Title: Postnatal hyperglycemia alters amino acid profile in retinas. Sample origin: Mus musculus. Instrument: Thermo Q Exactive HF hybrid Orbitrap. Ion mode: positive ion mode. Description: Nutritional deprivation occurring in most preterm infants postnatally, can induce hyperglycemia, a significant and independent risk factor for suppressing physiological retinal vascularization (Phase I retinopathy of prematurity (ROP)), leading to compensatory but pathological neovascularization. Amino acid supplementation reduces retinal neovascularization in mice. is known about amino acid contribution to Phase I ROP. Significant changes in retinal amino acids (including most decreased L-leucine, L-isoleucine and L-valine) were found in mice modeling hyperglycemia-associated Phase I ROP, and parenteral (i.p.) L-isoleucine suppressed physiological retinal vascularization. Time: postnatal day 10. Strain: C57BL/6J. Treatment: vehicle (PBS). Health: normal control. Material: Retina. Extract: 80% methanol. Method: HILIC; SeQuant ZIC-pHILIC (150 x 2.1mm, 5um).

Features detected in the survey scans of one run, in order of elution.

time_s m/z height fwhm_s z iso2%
569 170.1319 1.3e5 16 - -
569 170.0529 1.1e5 14 - -
569 100.1126 1.0e5 18 - -
569 219.1336 6.7e4 14 - -
569 173.0815 6.1e4 11 - -
569 230.0955 5.2e4 21 - -
569 109.0652 5.1e4 16 - -
569 221.1129 4.7e4 17 - -
569 160.0756 3.9e4 6 - -
569 137.0727 3.2e4 13 - -
571 183.0782 2.9e5 14 1 -
571 393.1687 1.9e5 14 1 25
571 236.0721 1.8e5 21 - -
571 385.1367 1.5e5 16 1 -
571 194.0446 1.5e5 8 - -
571 164.0702 1.2e5 11 - -
571 165.0157 1.1e5 14 - -
571 136.0466 1.1e5 16 - -
571 231.1449 1.1e5 15 - -
571 194.0842 9.1e4 27 - -
571 212.0398 8.6e4 16 - -
571 373.1822 8.5e4 13 - -
571 98.0783 7.1e4 14 - -
571 248.1238 6.8e4 18 - -
571 610.1745 5.4e4 8 - -
571 120.0658 4.7e4 11 - -
571 188.0703 4.3e4 13 - -
571 106.0656 3.5e4 8 - -
571 236.1125 3.2e4 10 - -
572 190.1434 1.9e5 14 - -
572 175.0577 1.4e5 17 - -
572 243.1085 1.2e5 22 - -
572 191.1637 4.0e4 13 - -
572 194.1174 3.3e4 17 - -
572 302.1344 3.0e4 8 - -
573 193.0945 1.3e5 39 - -
573 165.0924 9.7e4 17 - -
573 162.2609 8.4e4 6 - -
573 194.1124 5.0e4 11 - -
573 235.1285 3.5e4 9 - -
573 166.0970 3.4e4 16 - -
575 230.1577 3.0e5 17 - -
575 88.0763 1.4e5 25 - -
575 128.0708 7.4e4 15 - -
575 112.0509 7.1e4 24 - -
575 99.0558 5.0e4 25 - -
575 101.0697 4.4e4 14 - -
575 257.1526 3.2e4 8 - -
576 100.0762 3.0e5 15 - -
576 250.0506 2.2e5 31 - -
576 235.0801 1.3e5 40 - -
576 247.1284 1.1e5 14 - -
576 243.0949 9.9e4 21 - -
576 384.0639 6.0e4 4 - -
576 147.9836 4.6e4 13 - -
577 162.2610 2.8e5 9 - -
577 181.0081 1.5e5 10 - -
577 168.0629 1.2e5 8 - -
577 146.0923 1.0e5 12 - -
577 232.0425 8.1e4 12 - -
577 234.9821 6.2e4 10 - -
577 283.1165 5.6e4 8 - -
577 134.1175 5.3e4 16 - -
579 244.1289 3.5e5 18 - -
579 334.1394 1.5e5 15 - -
579 248.0267 1.4e5 11 - -
579 161.9263 8.8e4 7 - -
579 74.0608 5.2e4 24 - -
582 160.1693 3.6e5 16 - -
582 152.0568 3.6e5 8 - -
582 160.0960 3.4e5 7 - -
582 268.1035 3.3e5 5 - -
582 137.0459 2.5e5 10 - -
582 72.0815 2.3e5 5 - -
582 162.6843 1.9e5 11 - -
582 150.0586 1.8e5 7 - -
582 130.0864 1.5e5 12 - -
582 161.5473 1.3e5 10 - -
582 162.3616 1.1e5 11 - -
582 155.1543 1.0e5 26 - -
582 461.6150 8.8e4 18 - -
582 357.2127 6.0e4 19 - -
582 86.0971 4.2e4 31 - -
582 69.8117 3.5e4 14 - -
583 150.0775 2.4e5 23 - -
583 161.5424 2.4e5 18 - -
583 124.0871 2.1e5 80 - -
583 144.0655 1.4e5 19 - -
583 369.2129 1.4e5 25 - -
583 161.1304 1.2e5 18 - -
583 100.5294 5.6e4 16 - -
583 78.2666 5.5e4 18 - -
584 128.9536 3.6e5 24 - -
584 323.2172 1.9e5 8 - -
584 85.0290 1.6e5 16 - -
584 157.0779 9.8e4 16 - -
584 628.3098 9.4e4 10 - -
584 101.0602 6.4e4 16 - -
584 88.3560 6.2e4 18 - -
586 161.5461 2.3e5 12 2 -
